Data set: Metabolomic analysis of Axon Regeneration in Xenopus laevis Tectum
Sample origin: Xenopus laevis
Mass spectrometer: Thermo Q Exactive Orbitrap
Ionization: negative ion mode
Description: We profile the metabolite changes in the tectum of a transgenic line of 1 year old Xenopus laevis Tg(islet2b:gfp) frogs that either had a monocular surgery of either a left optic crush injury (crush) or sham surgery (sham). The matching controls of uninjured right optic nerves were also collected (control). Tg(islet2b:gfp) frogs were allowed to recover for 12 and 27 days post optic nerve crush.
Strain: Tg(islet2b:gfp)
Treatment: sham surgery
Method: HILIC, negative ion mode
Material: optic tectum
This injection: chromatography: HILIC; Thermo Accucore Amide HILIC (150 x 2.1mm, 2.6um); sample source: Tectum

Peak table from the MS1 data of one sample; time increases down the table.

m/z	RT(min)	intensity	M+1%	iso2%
87.7229	4.71	1.2e5	-	-
208.8368	4.72	8.0e4	-	-
91.4903	4.74	1.4e5	-	-
90.5179	4.74	1.2e5	-	-
128.9320	4.74	6.7e4	-	-
501.7208	4.76	1.7e5	-	-
87.7216	4.77	9.9e4	-	-
144.0293	4.77	5.2e4	-	-
265.8512	4.79	1.1e5	-	-
194.0666	4.79	6.0e4	-	-
116.9274	4.81	2.9e5	-	-
119.0339	4.81	2.1e5	-	-
91.0205	4.81	1.4e5	-	-
94.9894	4.81	1.1e5	-	-
103.0026	4.81	9.4e4	-	-
181.0808	4.83	1.4e5	-	-
173.0813	4.83	5.7e4	-	-
91.0140	4.84	2.6e5	-	-
179.8411	4.84	1.3e5	-	-
91.0324	4.84	6.8e4	-	-
133.0133	4.84	6.7e4	-	-
137.0905	4.84	6.0e4	-	-
87.7212	4.86	1.3e5	-	-
194.9238	4.88	1.1e5	-	-
91.4905	4.88	1.1e5	-	-
297.9592	4.88	9.3e4	-	-
191.9310	4.88	6.4e4	-	-
497.7268	4.90	2.4e5	-	-
130.0136	4.90	1.8e5	-	-
439.6846	4.90	1.6e5	-	-
495.7298	4.90	1.2e5	-	-
217.8653	4.90	1.2e5	-	-
195.0505	4.90	1.1e5	-	-
126.8799	4.90	1.0e5	-	-
87.7177	4.90	8.7e4	-	-
165.8432	4.90	6.0e4	-	-
219.0903	4.90	5.8e4	-	-
789.4601	4.91	1.1e5	-	-
112.9982	4.91	1.0e5	-	-
122.0237	4.91	8.2e4	-	-
